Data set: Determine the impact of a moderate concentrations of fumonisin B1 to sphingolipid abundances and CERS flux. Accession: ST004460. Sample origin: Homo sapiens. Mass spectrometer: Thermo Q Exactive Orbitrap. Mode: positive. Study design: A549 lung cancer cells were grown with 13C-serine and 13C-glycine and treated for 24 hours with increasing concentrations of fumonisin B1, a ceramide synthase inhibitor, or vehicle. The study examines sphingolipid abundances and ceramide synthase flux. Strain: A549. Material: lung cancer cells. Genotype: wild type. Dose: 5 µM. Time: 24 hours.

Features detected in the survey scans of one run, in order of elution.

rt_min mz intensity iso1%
5.24 459.293 4.3e5 16
5.24 411.315 4.2e5 -
5.24 406.244 3.7e5 17
5.24 359.164 2.8e5 27
5.24 327.214 2.0e5 -
5.24 591.372 1.9e5 -
5.24 635.399 1.5e5 -
5.25 315.217 2.6e5 16
5.26 587.420 5.8e5 16
5.26 327.253 3.2e5 -
5.26 349.235 1.5e5 -
5.27 503.320 3.5e5 -
5.27 547.346 2.5e5 -
5.33 530.372 3.0e5 47
5.34 508.359 5.0e5 16
5.34 295.227 3.2e5 19
5.34 341.269 1.6e5 27
5.34 566.318 1.5e5 -
5.37 508.861 2.5e5 -
5.38 486.346 7.7e5 43
5.41 464.333 8.3e5 52
5.41 418.280 2.4e5 -
5.41 293.209 1.6e5 -
5.42 442.320 7.7e5 41
5.42 332.243 2.1e5 17
5.44 285.243 2.1e5 17
5.45 337.178 2.9e5 25
5.45 221.117 2.1e5 -
5.46 420.306 5.6e5 42
5.46 277.180 3.2e5 15
5.47 398.293 4.3e5 38
5.49 492.281 7.2e5 20
5.49 329.232 1.8e5 -
5.50 383.279 3.1e5 23
5.50 400.306 2.7e5 21
5.50 381.146 1.6e5 -
5.51 690.501 1.5e6 -
5.51 734.527 1.0e6 36
5.51 359.164 4.9e5 25
5.51 341.154 2.2e5 21
5.51 376.280 2.2e5 48
5.51 255.232 2.0e5 -
5.51 313.180 1.8e5 -
5.53 691.504 4.5e5 -
5.54 646.475 1.8e6 31
5.54 297.243 1.1e6 19
5.54 325.201 6.6e5 18
5.54 271.227 3.6e5 -
5.54 279.232 2.4e5 20
5.54 277.216 1.8e5 -
5.54 314.269 1.6e5 -
5.54 285.185 1.6e5 26
5.55 330.207 1.6e5 25
5.58 493.354 2.7e5 20
5.58 524.164 2.0e5 -
5.59 559.425 6.4e5 -
5.60 471.341 4.9e5 50
5.61 299.222 3.4e5 17
5.61 241.178 3.2e5 -
5.66 449.328 5.9e5 48
5.66 427.314 5.6e5 39
5.66 230.248 3.7e5 14
5.66 385.295 1.7e5 22
5.68 405.301 4.0e5 37
5.68 594.161 2.6e5 32
5.68 236.222 1.6e5 -
5.69 223.112 2.1e5 -
5.70 310.202 2.3e5 16
5.71 365.278 8.1e5 19
5.71 240.232 3.1e5 15
5.72 376.233 4.4e5 16
5.72 378.249 1.8e5 21
5.74 309.206 9.3e5 18
5.74 321.240 6.8e5 14
5.74 748.543 6.6e5 12
5.74 299.258 5.3e5 17
5.74 281.248 3.9e5 21
5.74 383.288 2.5e5 35
5.74 249.183 2.3e5 -
5.74 263.237 2.1e5 20
5.74 341.305 2.0e5 23
5.74 431.298 1.9e5 -
5.74 253.216 1.7e5 -
5.74 704.517 1.4e6 30
5.74 294.207 4.3e5 18
5.74 387.272 3.8e5 15
5.74 365.290 3.1e5 20
5.78 311.127 2.7e5 -
5.78 289.145 1.8e5 -
5.79 660.490 1.5e6 32
5.79 343.246 2.4e5 -
5.80 321.264 7.2e5 -
5.81 338.290 1.3e6 -
5.81 616.464 1.9e6 31
5.81 337.075 1.1e6 -
5.81 338.074 1.9e5 -
5.82 315.093 7.9e5 7
5.82 298.082 4.6e5 8
5.82 283.121 2.9e5 -
5.82 353.049 2.1e5 -
5.83 332.120 1.4e6 19
5.83 224.063 5.2e5 -
5.83 299.062 3.3e5 -
5.83 339.294 2.3e5 -
5.83 316.093 1.6e5 -
5.84 277.237 5.2e5 15
5.84 367.285 2.1e5 24
5.84 225.043 2.0e5 -
5.84 348.238 1.8e5 -
5.86 285.290 1.7e6 16
5.86 304.300 1.2e6 23
5.86 271.169 7.6e5 16
5.86 339.217 5.0e5 20
5.87 321.150 7.9e5 18
5.87 343.132 4.2e5 20
5.88 279.196 2.5e5 18
5.90 294.264 4.4e5 -
5.90 313.238 2.5e5 22
5.93 290.269 2.0e5 -
5.93 305.175 2.0e5 18
5.93 309.279 1.8e5 21
5.94 331.188 6.8e5 17
5.94 291.196 6.6e5 19
5.94 221.117 5.1e5 13
5.94 253.144 4.3e5 15
5.95 277.180 4.9e5 17
5.95 267.232 1.8e5 20
5.96 299.162 4.1e5 17
5.97 313.274 3.0e5 18
5.98 355.284 7.9e5 21
5.98 372.311 5.0e5 22
5.98 328.216 2.1e5 -
5.98 377.266 2.1e5 19
5.98 445.314 2.0e5 -
6.01 329.154 8.6e5 26
6.01 369.300 4.0e5 24
6.03 379.306 2.7e5 -
6.03 323.222 1.8e5 18
6.03 383.315 1.5e5 28
6.06 372.242 1.6e5 -
6.07 269.248 1.2e6 16
6.07 397.336 5.8e5 -
6.07 357.262 4.4e5 -
6.07 401.288 3.8e5 14
6.07 321.240 1.9e5 18
6.08 416.268 3.4e5 16
6.08 504.321 2.5e5 21
6.09 352.306 1.8e6 18
6.09 335.279 8.3e5 19
6.09 460.294 3.8e5 18
6.09 336.311 2.4e5 15
6.10 288.254 5.5e5 16
6.11 407.197 1.9e5 23
6.12 327.175 1.9e5 24
6.15 357.147 5.1e5 -
6.15 299.258 5.1e5 20
6.15 337.274 2.8e5 20
6.15 586.453 2.0e5 27
6.15 345.185 2.0e5 20
6.17 335.165 1.7e6 17
6.17 308.280 7.9e5 17
6.17 291.253 7.0e5 -
6.17 542.427 2.2e5 27
6.18 283.263 2.3e5 16
6.18 271.227 2.1e5 16
6.18 659.413 1.6e5 31
6.21 249.185 3.3e5 -
6.22 236.113 2.0e5 -
6.23 247.227 3.0e5 15
6.23 442.353 1.9e5 29
6.24 498.401 2.7e5 25
6.24 251.143 1.6e5 -
6.24 244.227 1.5e5 -
6.25 230.248 1.1e6 15
6.25 325.159 3.0e5 23
6.26 421.233 3.2e5 21
6.26 440.268 1.8e5 -
6.27 289.154 3.8e5 -
6.29 564.320 7.1e5 26
6.29 546.309 4.9e5 23
6.29 586.302 2.4e5 27
6.29 313.144 2.4e5 21
6.29 361.222 2.9e5 14
6.29 298.347 1.9e5 -
6.29 378.249 1.6e5 -
6.30 390.170 4.9e5 25
6.30 511.281 3.1e5 23
6.30 454.374 2.7e5 -
6.31 407.197 3.0e5 26
6.33 532.385 1.8e5 26
6.34 301.141 4.5e5 15
6.34 374.290 2.8e5 22
6.34 343.133 2.3e5 25
6.34 397.238 2.1e5 27
6.34 273.185 1.8e5 20
6.35 410.348 2.7e5 20
6.38 339.290 1.2e6 23
6.38 313.159 4.9e5 24
6.38 356.316 3.8e5 20
6.38 488.359 2.4e5 29
6.39 321.279 1.6e5 19
6.39 366.322 1.6e5 -
6.40 476.304 1.4e6 23
6.40 458.293 5.4e5 19
6.40 498.286 3.8e5 26
6.40 304.290 1.7e5 -
6.42 331.169 1.6e6 25
6.42 353.151 6.5e5 25
6.42 295.148 4.6e5 21
6.44 393.309 5.1e5 23
6.45 299.201 3.3e5 19
6.45 444.332 2.8e5 23
6.45 268.264 2.5e5 17
6.45 630.479 1.9e5 30
6.46 411.094 4.9e5 20
6.46 299.062 2.2e5 -
6.47 297.083 1.7e6 7
6.47 223.064 9.3e5 6
6.47 371.102 7.3e5 -
6.47 406.139 5.8e5 22
6.47 298.082 3.2e5 -
6.47 341.269 2.3e5 23
6.49 308.280 4.5e5 15
6.49 261.185 4.1e5 20
6.49 291.253 3.6e5 15
6.49 586.453 3.0e5 30
6.50 349.181 1.5e6 20
6.51 345.185 1.2e6 24
6.52 401.269 2.5e5 24
6.52 400.306 2.5e5 23
6.53 341.305 6.9e5 21
6.53 323.295 4.8e5 26
6.54 371.163 4.9e5 17
6.54 468.309 4.4e5 22
6.54 315.196 2.3e5 19
6.54 358.332 1.7e5 17
6.55 332.331 1.1e6 26
6.55 363.287 4.4e5 20
6.55 542.427 4.1e5 29
6.56 247.227 7.5e5 14
6.56 355.321 2.3e5 23
6.56 264.254 2.0e5 -
6.57 269.209 1.6e5 -
6.59 356.280 2.7e5 22
6.59 269.248 1.9e5 16
6.60 500.278 1.7e5 -
6.61 498.401 5.3e5 22
6.65 356.247 2.2e5 18
6.66 312.254 2.3e5 18
6.68 454.374 7.0e5 20
6.68 313.322 3.3e5 18
6.69 590.427 1.5e5 29
6.70 329.316 7.9e5 19
6.71 329.211 4.6e5 20
6.72 732.548 1.7e5 36
6.73 500.278 5.7e5 25
6.75 410.348 7.5e5 -
6.75 313.159 1.9e5 25
6.76 403.233 1.0e6 19
6.76 487.356 4.6e5 -
6.76 494.325 5.2e5 25
6.76 688.521 2.5e5 37
6.76 444.300 2.2e5 19
6.76 546.401 1.6e5 26
6.77 488.326 2.2e5 21
6.78 304.248 4.6e5 15
6.78 287.222 4.6e5 15
6.78 411.347 2.8e5 29
6.80 297.164 5.1e5 26
6.80 459.266 2.7e5 24
6.80 355.285 1.7e5 19
6.82 414.358 4.9e5 23
6.82 397.332 4.4e5 23
6.82 310.238 2.2e5 18
6.83 366.322 6.7e5 19
6.83 644.495 3.9e5 33
6.83 445.309 2.8e5 -
6.83 349.295 2.4e5 15
6.83 517.330 2.4e5 -
6.83 502.374 1.8e5 26
6.83 267.175 1.7e5 23
6.83 400.343 1.6e5 22
6.83 452.278 1.6e5 25
6.83 385.179 4.1e5 18
6.84 363.197 8.8e5 18
6.86 301.216 2.7e5 19
6.89 299.201 8.2e5 20
6.89 600.469 4.5e5 28
6.89 309.279 3.0e5 19
6.89 316.227 2.6e5 22
6.89 416.337 1.8e5 17
6.91 544.341 2.4e5 -
6.92 509.338 6.4e5 19
6.92 322.295 4.3e5 17
6.92 305.269 3.6e5 17
6.92 316.285 3.2e5 19
6.92 482.325 2.0e5 26
6.92 326.378 1.9e5 25
6.92 486.350 1.7e5 -
6.93 343.285 2.2e5 23
6.93 504.335 1.8e5 24
6.94 283.263 6.8e5 18
6.94 311.180 5.6e5 26
6.94 265.253 1.7e5 18
6.95 365.267 3.2e5 19
6.96 556.443 5.6e5 28
6.96 332.321 1.9e5 20
6.97 592.351 1.2e6 25
6.97 614.333 4.1e5 27
6.97 574.341 7.6e5 27
6.97 609.378 2.5e5 30
6.98 379.321 1.7e5 30
6.99 502.294 1.4e6 25
6.99 539.312 3.9e5 23
6.99 746.563 2.3e5 35
6.99 526.294 1.6e5 -
7.00 311.295 1.7e6 21
7.00 289.323 1.5e6 19
7.00 328.321 4.0e5 17
7.01 512.417 7.6e5 27
7.01 329.316 5.4e5 16
7.01 261.243 4.5e5 15
7.01 306.328 3.4e5 -
7.01 467.291 2.6e5 20
7.01 282.279 1.9e5 20
7.03 300.290 5.0e5 19
7.04 568.341 4.0e5 30
7.04 702.537 3.1e5 37
7.05 544.341 7.5e5 29
7.05 520.341 2.5e5 28
7.08 315.175 1.2e6 25
7.08 348.275 6.7e5 19
7.08 311.180 6.3e5 27
7.08 284.331 3.6e5 18
7.09 468.390 9.2e5 23
7.09 486.325 8.0e5 24
7.09 526.317 6.5e5 25
7.09 332.321 2.5e5 18
7.09 521.362 2.3e5 -
7.09 313.274 2.0e5 21
7.11 658.511 3.9e5 33
7.12 526.294 7.4e5 27
7.12 269.248 4.6e5 18
7.12 400.343 2.3e5 23
7.13 524.276 5.3e5 24
7.14 402.358 5.9e5 26
7.15 496.341 1.3e6 27
7.15 379.321 1.8e5 28
7.15 393.181 1.7e5 27
7.17 308.343 1.7e5 -
7.18 424.364 1.2e6 22
7.18 258.279 7.3e5 16
7.18 330.246 5.8e5 20
7.18 614.485 4.8e5 30
7.18 331.331 4.3e5 15
7.18 463.131 2.3e5 29
7.18 480.158 2.1e5 29
7.18 285.243 2.5e5 -
7.19 304.312 1.3e6 17
7.19 302.306 3.8e5 -
7.19 303.309 2.2e5 -
7.19 326.294 2.0e5 -
7.19 469.387 1.9e5 18
7.21 390.170 7.5e5 26
7.21 372.160 3.1e5 25
7.21 228.232 2.4e5 16
7.24 570.458 4.9e5 30
7.25 380.337 1.6e6 -
7.25 399.358 3.1e5 23
7.25 385.293 2.2e5 18
7.26 381.337 8.3e5 19
7.26 363.311 4.6e5 20
7.28 311.180 1.7e6 26
7.28 398.363 3.9e5 -
7.29 570.356 3.0e5 31
7.30 320.171 1.8e6 17
7.30 360.363 4.2e5 25
7.30 416.337 2.4e5 20
7.31 526.432 4.8e5 28
7.31 646.369 3.4e5 53
7.32 332.201 1.9e6 24
7.32 353.130 1.1e6 25
7.32 651.324 3.7e5 46
7.32 360.232 2.8e5 24
7.32 297.164 1.7e5 28
7.34 518.322 1.4e6 26
7.34 346.274 3.7e5 23
7.35 319.284 1.4e6 24
7.35 341.266 4.5e5 20
7.35 289.274 1.9e5 -
7.35 601.336 1.7e5 42
7.35 327.326 1.6e5 28
7.35 400.342 1.5e5 30
7.36 529.325 3.4e5 26
7.37 526.315 1.8e5 31
7.38 522.356 1.1e6 30
7.38 383.352 6.2e5 27
7.38 365.342 3.4e5 22
7.38 400.379 2.2e5 30
7.38 546.356 2.2e5 31
